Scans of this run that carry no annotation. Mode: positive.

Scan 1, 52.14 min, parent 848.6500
<mzs>184.0126 184.8926 526.3185 580.4103 663.7066 707.6199 708.2260 788.5933 789.5820</mzs>
<intensities>1000 39 31 46 98 834 32 172 76</intensities>

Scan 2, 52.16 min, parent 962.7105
<mzs>309.3001 311.3475 354.2852 402.2689 425.3333 477.1179 578.0494 617.7811 620.6633 636.4188 638.7545 663.6828 666.4346 690.8110 696.4467 745.5801 804.1271 810.6813 811.6156 860.5931 903.7659 916.8403 919.6970 927.6680 944.8251 945.7527 953.7753 954.7468</mzs>
<intensities>133 301 143 301 123 118 169 157 310 122 520 732 116 142 169 165 274 131 139 138 125 119 115 564 1000 487 126 211</intensities>

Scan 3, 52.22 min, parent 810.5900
<mzs>184.0208 184.9413 625.5599 627.5813 648.6750 655.5932 669.6291 750.6115 751.5679 752.6488</mzs>
<intensities>985 53 132 169 47 98 247 162 1000 31</intensities>

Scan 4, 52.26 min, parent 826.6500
<mzs>184.0089 185.0136 186.0151 627.5718 664.6462 685.7228 766.5558 767.5272</mzs>
<intensities>1000 203 47 392 49 59 42 63</intensities>

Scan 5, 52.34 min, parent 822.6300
<mzs>184.0230 184.9237 554.4525 681.6275 762.6486 763.6405</mzs>
<intensities>1000 50 77 802 45 102</intensities>

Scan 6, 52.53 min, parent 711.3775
<mzs>319.2806 337.2856 339.9736 655.4887 693.6107 694.3447</mzs>
<intensities>169 1000 205 73 94 616</intensities>

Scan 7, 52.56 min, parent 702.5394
<mzs>339.2650 364.2310 390.2454 392.2833 684.5551</mzs>
<intensities>269 1000 36 40 148</intensities>

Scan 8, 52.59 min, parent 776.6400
<mzs>184.0245 185.0076 186.0013 385.2547 390.2659 392.2737 733.5433 758.5654</mzs>
<intensities>1000 227 89 204 59 553 97 107</intensities>

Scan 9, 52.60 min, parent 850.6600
<mzs>184.0119 185.0138 651.5715 709.6335</mzs>
<intensities>1000 123 46 171</intensities>

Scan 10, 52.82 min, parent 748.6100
<mzs>184.0248 185.0106 185.9994 364.2269 385.2451 607.5794 730.5578</mzs>
<intensities>1000 125 45 193 77 242 34</intensities>

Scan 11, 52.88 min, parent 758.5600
<mzs>184.0248 184.9191 368.3281 390.2635 391.2859 392.2970 418.2762 419.3075 420.3099 596.6372 617.5917 740.6260</mzs>
<intensities>1000 39 37 83 144 81 42 75 60 73 108 66</intensities>

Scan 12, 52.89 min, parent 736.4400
<mzs>146.9807 184.0725 185.0762 186.0766 294.3140 322.0126</mzs>
<intensities>33 1000 241 102 58 33</intensities>

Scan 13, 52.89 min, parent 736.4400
<mzs>184.0096 185.0185 186.0256 294.2913 321.9816 322.9545 361.3448 362.3781 378.2630 379.3665 380.3757 589.5572 590.6167 611.5604 612.5859 718.1682 719.3594</mzs>
<intensities>773 171 49 68 217 73 115 341 39 331 1000 46 44 75 68 45 640</intensities>

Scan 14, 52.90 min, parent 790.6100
<mzs>184.0329 184.9980 186.0724 605.5803 649.5755</mzs>
<intensities>299 76 33 1000 113</intensities>

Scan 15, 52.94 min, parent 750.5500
<mzs>184.0725 185.0762 186.0769 387.2867</mzs>
<intensities>1000 256 119 46</intensities>

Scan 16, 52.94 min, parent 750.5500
<mzs>184.0223 184.9893 185.9945 266.2471 359.2335 361.2498 364.2399 365.3312 387.2650 390.2593 392.2786 609.5558 707.5373 732.5681</mzs>
<intensities>768 232 87 37 105 157 1000 64 449 568 371 127 43 315</intensities>

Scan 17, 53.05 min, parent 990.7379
<mzs>648.8052 666.6435 828.7091 850.1003 930.7880 965.4815 972.7844 973.7128</mzs>
<intensities>83 1000 202 31 39 38 152 48</intensities>

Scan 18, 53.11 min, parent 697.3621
<mzs>305.2823 323.3021 339.9960 585.4536 641.4851 679.5915 680.3419</mzs>
<intensities>166 1000 239 53 485 120 717</intensities>

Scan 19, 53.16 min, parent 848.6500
<mzs>184.0170 552.3087 663.7299 707.6390 788.6437 789.5919</mzs>
<intensities>1000 57 43 194 41 42</intensities>

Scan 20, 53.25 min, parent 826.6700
<mzs>184.0004 185.0122 627.5583 641.6546 646.6594 664.6763 685.6406 767.6501 783.5628 808.6694</mzs>
<intensities>1000 82 527 37 50 30 168 41 71 252</intensities>

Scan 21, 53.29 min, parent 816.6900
<mzs>184.0089 185.0126 186.0011 631.6595 757.5565 797.7116 798.7208</mzs>
<intensities>1000 240 149 44 51 93 181</intensities>

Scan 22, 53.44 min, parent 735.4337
<mzs>184.0150 184.9742 321.9935 361.3780 379.3716 717.5239 718.4147</mzs>
<intensities>1000 160 94 141 451 32 193</intensities>

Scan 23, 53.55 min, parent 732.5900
<mzs>184.0315 339.2647 340.2712 341.2766 365.2674 392.3010 393.2986 394.2733 591.5903 714.6037</mzs>
<intensities>642 149 225 157 38 596 1000 611 822 291</intensities>

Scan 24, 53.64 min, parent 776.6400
<mzs>184.0231 185.0202 186.0447 385.2237 392.2958 652.6364 758.5697</mzs>
<intensities>1000 269 91 71 225 207 40</intensities>

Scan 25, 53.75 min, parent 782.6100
<mzs>95.0853 121.1008 146.9813 184.0727 252.2676 264.2677 282.2782 337.2724 361.2724 362.2757 363.2791 393.3344 421.3256 577.5165 599.4990 602.5846 604.6005</mzs>
<intensities>32 33 82 926 185 1000 83 48 40 65 39 59 45 30 58 111 54</intensities>

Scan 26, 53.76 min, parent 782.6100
<mzs>184.0368 264.2552 361.2732 362.2771 363.2713 390.2943 393.3214 420.3500 421.3334 422.3422 446.3502 590.6267 599.5443 602.6095 603.2610 604.6149 620.6114 641.6130 723.5323 763.6333 764.6158</mzs>
<intensities>96 41 51 76 41 102 59 240 363 213 76 57 37 1000 44 104 438 181 198 32 130</intensities>

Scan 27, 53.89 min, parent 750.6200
<mzs>184.0022 184.9996 186.0002 361.2484 364.2358 387.2462 390.2476 392.2596 732.5383</mzs>
<intensities>1000 290 113 31 210 93 135 72 69</intensities>

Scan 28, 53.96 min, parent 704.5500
<mzs>183.9946 184.9659 313.2192 341.2643 364.2268 365.2381 366.2432 392.2683 563.5493 686.5543</mzs>
<intensities>326 47 204 46 171 59 35 1000 39 204</intensities>

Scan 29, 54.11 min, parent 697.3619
<mzs>305.3011 323.2908 323.8960 340.0157 641.5697 678.7333 679.7506 680.3845</mzs>
<intensities>192 1000 37 259 97 36 166 832</intensities>

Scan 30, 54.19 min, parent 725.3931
<mzs>333.3003 340.0056 351.3138 361.2267 362.2442 364.2412 365.2420 666.4861 707.6751 708.3823</mzs>
<intensities>238 188 1000 73 61 267 194 64 161 506</intensities>

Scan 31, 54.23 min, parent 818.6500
<mzs>184.0002 184.9964 185.9898 633.5876 677.5689 759.5625</mzs>
<intensities>1000 178 50 198 47 108</intensities>

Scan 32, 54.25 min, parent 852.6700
<mzs>184.0064 185.0248 186.0325 653.5406 711.7553 792.5732 793.6042 834.8010 835.5967</mzs>
<intensities>1000 160 39 82 92 54 79 45 112</intensities>

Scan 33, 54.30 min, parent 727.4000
<mzs>333.3340 335.3948 340.0173 341.0529 341.9564 351.3384 352.3291 353.4310 364.3116 365.3469 668.5673 709.1976 710.3275</mzs>
<intensities>259 151 108 63 172 924 426 552 92 41 62 68 1000</intensities>

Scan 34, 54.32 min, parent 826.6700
<mzs>184.0244 185.0208 627.5818 685.6583 767.5595 808.6479</mzs>
<intensities>1000 103 305 156 47 34</intensities>

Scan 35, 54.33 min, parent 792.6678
<mzs>101.0922 159.0865 184.0726 225.0647 261.2800 264.2678 282.2762 305.2274 367.8158 396.2492 458.2932</mzs>
<intensities>58 70 557 63 75 1000 104 57 54 70 68</intensities>

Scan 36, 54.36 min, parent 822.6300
<mzs>184.0010 185.0542 554.4014 637.6481 642.6354 681.5907 682.6003 763.5775 764.5354 779.5585 780.5491</mzs>
<intensities>1000 37 35 56 35 782 41 502 67 281 64</intensities>

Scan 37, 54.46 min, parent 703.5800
<mzs>184.0272 339.2548 340.2578 364.2488 365.2464 685.5764</mzs>
<intensities>1000 89 110 401 335 260</intensities>

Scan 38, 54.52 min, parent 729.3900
<mzs>333.2847 334.3873 335.4072 337.3486 338.3668 339.2898 340.2451 341.9558 342.9739 344.0568 351.4017 352.3582 353.3456 354.4241 355.3617 364.2519 365.3232 390.2650 391.2676 392.2909 393.2784 605.4861 669.6288 670.5679 673.5088 685.6099 711.6052 712.4025</mzs>
<intensities>91 173 221 114 92 99 156 156 86 38 284 529 805 164 89 49 48 494 538 355 396 39 91 133 44 40 507 1000</intensities>

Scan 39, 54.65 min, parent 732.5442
<mzs>184.0292 184.7831 340.3002 392.3041 393.2966 394.3125 591.6106 714.6254</mzs>
<intensities>1000 31 42 115 175 115 491 60</intensities>

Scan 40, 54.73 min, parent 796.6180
<mzs>183.9732 184.9717 613.5667 616.6152 655.5695 736.5649 737.5428 738.5090 753.5247 779.5114</mzs>
<intensities>1000 42 43 46 874 72 946 45 153 43</intensities>

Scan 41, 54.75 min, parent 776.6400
<mzs>184.0012 184.9921 185.9976 385.2495 387.2586 390.2482 392.2598 591.5734 633.6285 634.5724 635.6115 652.6177 733.5918 758.5544</mzs>
<intensities>1000 249 78 236 46 100 644 84 35 48 456 121 44 115</intensities>

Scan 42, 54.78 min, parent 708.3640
<mzs>184.0724 185.0761 186.0771 266.2825</mzs>
<intensities>1000 248 117 57</intensities>

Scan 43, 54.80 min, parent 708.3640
<mzs>183.9890 184.9669 185.9732 266.2692 339.9642 351.2926 397.4139 398.3965 565.6927 566.5195 567.5682 584.5785 652.5315 663.5106 690.5543 691.4934</mzs>
<intensities>1000 376 108 35 36 73 71 47 42 40 353 79 57 47 214 78</intensities>

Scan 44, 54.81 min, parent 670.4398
<mzs>92.0064 95.0852 105.9744 118.1003 140.0053 150.9162 153.1082 213.9841 252.3052 283.2625 284.2669 312.2964 342.0445 366.9955 376.8134 387.1888 450.3746 482.0888 499.2499 558.4208 594.9369 595.9330 628.0414 647.1319 652.0375 652.6495 654.9046</mzs>
<intensities>128 257 146 163 179 169 151 143 147 350 245 184 144 164 146 154 133 169 169 354 256 278 148 152 313 784 1000</intensities>

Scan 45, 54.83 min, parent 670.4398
<mzs>270.2089 283.2524 284.2529 295.1981 296.3001 311.2043 312.3093 340.0379 341.0223 383.3758 397.3907 411.3211 425.3498 523.4536 537.5228 546.4342 551.5735 555.4706 558.3877 580.4793 613.4280 614.4689 634.8069 651.7458 652.6512 653.2531 656.2793 662.0920</mzs>
<intensities>36 87 60 130 179 55 65 86 67 55 76 58 54 110 43 74 35 94 45 79 65 386 55 525 1000 792 39 55</intensities>

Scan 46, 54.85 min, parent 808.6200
<mzs>184.0034 363.2598 390.2716 392.2967 417.3140 418.3027 420.3017 421.3178 422.3311 446.3248 625.5502 628.6149 630.6235 646.6354 667.5927 668.2055 749.5363 750.5731 790.6221</mzs>
<intensities>295 76 30 101 47 61 46 66 47 403 70 551 62 231 1000 33 347 129 120</intensities>

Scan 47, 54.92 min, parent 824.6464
<mzs>184.0102 639.6115 643.6508 644.6808 661.6694 683.6255 764.5870 765.5789</mzs>
<intensities>1000 35 108 58 45 615 60 64</intensities>

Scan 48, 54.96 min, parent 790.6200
<mzs>184.0168 184.9860 186.0376 605.5823 649.5677</mzs>
<intensities>1000 165 43 249 80</intensities>

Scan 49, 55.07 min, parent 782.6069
<mzs>184.0067 363.2640 390.2704 391.3026 392.2699 393.2816 420.3102 421.3144 422.3064 599.4993 602.6091 620.5907 641.6014 723.5010 764.6199</mzs>
<intensities>250 206 39 382 1000 60 823 63 32 110 104 51 360 656 244</intensities>

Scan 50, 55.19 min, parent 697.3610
<mzs>305.2772 323.3063 339.9952 641.4949 678.7461 680.2120</mzs>
<intensities>148 1000 222 106 46 964</intensities>

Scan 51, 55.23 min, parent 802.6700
<mzs>184.0041 184.9911 640.6204 641.2928 661.6275 759.5287</mzs>
<intensities>211 31 1000 49 221 31</intensities>

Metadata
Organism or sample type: Homo sapiens
Acquired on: LTQ Orbitrap Velos
Preparation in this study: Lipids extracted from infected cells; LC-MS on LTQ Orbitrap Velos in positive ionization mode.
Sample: material: cells; strain: 2B4; treatment: mock infection; method: lipidomics, positive ionization, LTQ Orbitrap Velos; dose: MOI 5; time: 60 h post-infection
Data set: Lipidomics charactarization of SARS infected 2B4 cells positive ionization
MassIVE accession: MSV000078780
